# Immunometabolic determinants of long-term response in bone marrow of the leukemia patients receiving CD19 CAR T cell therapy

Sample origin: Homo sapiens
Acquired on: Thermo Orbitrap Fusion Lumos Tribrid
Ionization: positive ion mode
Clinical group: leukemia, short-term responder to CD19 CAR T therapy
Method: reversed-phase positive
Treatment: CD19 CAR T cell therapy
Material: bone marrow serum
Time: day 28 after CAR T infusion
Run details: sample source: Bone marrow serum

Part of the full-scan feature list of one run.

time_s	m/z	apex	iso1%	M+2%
780	630.774	3.2e6	-	-
780	336.908	3.1e6	-	-
780	560.754	2.9e6	-	-
780	120.025	2.9e6	-	-
780	439.820	2.8e6	-	-
780	462.330	2.8e6	74	-
780	710.680	2.8e6	-	-
780	814.601	2.2e6	-	-
780	182.022	2.2e6	-	-
780	199.001	1.9e6	-	-
780	250.863	1.8e6	-	-
780	440.819	4.1e6	-	-
780	109.515	4.1e6	-	-
780	133.975	3.8e6	-	-
780	126.967	3.8e6	-	-
780	632.770	3.8e6	64	-
780	564.746	3.3e6	-	-
780	515.746	2.9e6	-	-
780	112.516	2.9e6	-	-
780	119.957	2.6e6	-	-
780	411.826	2.4e6	-	-
780	589.747	2.4e6	-	-
780	313.892	2.3e6	-	-
780	120.965	2.1e6	-	-
780	263.895	1.9e6	-	-
780	118.028	1.9e6	-	-
780	556.772	1.7e6	-	-
780	133.530	1.4e6	-	-
781	415.818	4.9e6	-	-
781	184.002	4.8e6	-	-
781	517.742	4.8e6	-	-
781	125.962	4.7e6	-	-
781	561.752	4.4e6	-	-
781	516.744	4.3e6	-	-
781	591.743	4.1e6	-	-
781	631.772	3.9e6	-	-
781	740.672	3.6e6	-	-
781	251.860	3.6e6	-	-
781	101.964	3.4e6	-	-
781	226.012	3.2e6	-	-
781	102.010	3.0e6	-	-
781	181.015	2.9e6	-	-
781	119.975	2.9e6	-	-
781	102.954	2.8e6	-	-
781	305.919	2.5e6	-	-
781	146.988	2.3e6	-	-
781	668.669	2.3e6	-	-
781	738.676	2.3e6	-	-
781	314.891	2.2e6	-	-
781	264.893	2.0e6	-	-
781	253.856	1.9e6	-	-
781	149.952	1.8e6	-	-
781	463.827	1.5e6	-	-
781	127.966	1.4e6	-	-
781	562.750	5.1e6	-	-
781	590.745	4.8e6	-	-
781	442.814	4.5e6	-	-
781	337.907	4.1e6	-	-
781	739.675	4.0e6	-	-
781	252.858	3.9e6	-	-
781	482.843	3.1e6	-	-
781	373.792	2.7e6	-	-
781	107.019	2.4e6	-	-
781	372.795	2.2e6	-	-
781	813.601	2.1e6	-	-
781	374.791	1.9e6	-	-
781	126.970	1.7e6	-	-
781	371.797	1.7e6	-	-
781	132.035	1.6e6	-	-
782	563.748	4.9e6	-	-
782	483.840	2.9e6	-	-
782	416.816	2.7e6	-	-
782	106.520	1.8e6	-	-
782	667.670	4.3e6	-	-
782	306.917	3.1e6	-	-
782	307.915	2.4e6	-	-
782	211.011	1.7e6	-	-
782	298.880	1.6e6	-	-
782	169.984	1.1e6	-	-
783	134.972	5.2e6	-	-
783	558.769	2.2e6	-	-
783	336.917	1.9e6	-	-
783	379.743	1.9e6	-	-
783	786.601	1.5e6	-	-
783	132.957	1.3e6	-	-
783	257.939	1.1e6	-	-
783	100.019	8.5e5	-	-
784	100.016	2.1e6	-	-
784	152.071	1.9e6	-	-
784	123.040	2.6e6	-	-
784	118.978	1.6e6	-	-
784	342.870	1.6e6	-	-
784	506.712	1.2e6	-	-
785	151.035	3.3e6	-	-
785	149.096	2.8e6	-	-
785	258.937	1.9e6	-	-
785	101.013	1.3e6	-	-
785	758.568	1.1e6	-	-
785	111.015	1.9e6	-	-
785	380.243	1.8e6	-	-
785	379.243	1.6e6	-	-
785	138.091	1.1e6	-	-
785	175.955	9.1e5	-	-
786	110.009	1.0e6	-	-
786	354.932	9.6e5	-	-
786	118.527	8.8e5	-	-
786	409.075	8.3e5	-	-
786	111.016	1.1e6	-	-
786	289.891	9.4e5	-	-
786	285.909	9.1e5	-	-
787	178.289	4.4e6	-	-
787	117.970	3.3e6	-	-
787	273.917	3.0e6	-	-
787	423.844	2.5e6	-	-
787	292.926	1.7e6	-	-
787	315.941	1.6e6	-	-
787	311.662	1.4e6	43	-
787	154.005	8.7e5	-	-
787	139.018	2.0e6	-	-
787	299.144	1.5e6	-	-
787	422.846	1.4e6	-	-
787	102.535	1.1e6	-	-
787	754.537	6.1e5	-	-
788	339.622	3.1e6	30	-
788	327.596	1.8e6	-	-
788	124.087	1.6e6	-	-
788	140.962	1.5e6	-	-
788	339.123	1.3e6	-	-
788	318.659	9.6e5	-	-
788	402.060	9.2e5	-	-
788	280.655	7.2e5	-	-
789	760.584	4.9e6	43	-
789	276.652	3.5e6	34	-
789	702.186	3.4e6	48	-
789	580.292	3.2e6	24	-
789	701.188	2.9e6	-	-
789	328.594	2.7e6	48	-
789	314.030	2.5e6	-	-
789	348.109	2.3e6	-	-
789	276.633	1.7e6	-	-
789	393.074	1.5e6	76	-
789	318.609	1.5e6	-	-
789	319.109	1.5e6	65	-
789	808.578	1.4e6	-	-
789	395.220	1.1e6	-	-
789	700.190	1.0e6	-	-
789	356.054	9.9e5	-	-
789	422.574	8.1e5	-	-
789	683.215	8.0e5	-	-
789	316.927	7.9e5	-	-
789	515.313	4.7e6	55	-
789	553.258	4.5e6	50	-
789	598.265	3.8e6	-	-
789	307.150	3.3e6	35	-
789	552.759	2.8e6	-	-
789	240.100	1.8e6	-	-
789	780.553	1.4e6	-	-
789	368.841	1.4e6	-	-
789	543.773	1.3e6	59	-
789	181.988	1.2e6	-	-
789	787.604	7.5e5	-	-
789	396.218	7.4e5	-	-
790	318.160	1.7e6	-	-
790	277.132	1.4e6	-	-
790	538.815	9.2e5	-	-
790	627.723	8.3e5	-	-
790	268.246	7.7e5	-	-
790	288.160	3.8e6	34	-
790	317.660	2.1e6	-	-
790	369.175	1.6e6	-	-
790	315.028	1.3e6	-	-
790	572.371	1.2e6	-	-
790	355.056	1.1e6	-	-
790	362.850	8.2e5	-	-
790	538.313	6.8e5	-	-
790	771.965	6.4e5	-	-
790	235.181	6.1e5	-	-
790	759.572	5.9e5	-	-
791	102.034	4.9e6	-	-
791	782.569	4.0e6	51	-
791	807.572	3.1e6	-	-
791	478.329	2.9e6	29	-
791	552.259	2.3e6	-	-
791	184.073	2.2e6	-	-
791	554.258	1.9e6	-	-
791	112.967	1.6e6	-	-
791	178.991	1.5e6	-	-
791	295.648	1.5e6	-	-
791	772.465	1.3e6	90	-
791	280.171	1.1e6	-	-
791	277.632	8.7e5	-	-
791	804.553	7.4e5	-	-
791	169.086	6.0e5	-	-
791	701.559	3.1e6	-	-
791	289.177	1.1e6	-	-
791	297.166	6.7e5	-	-
792	119.014	3.4e6	-	-
792	756.553	1.5e6	59	-
792	182.962	1.2e6	-	-
792	284.911	6.9e5	-	-
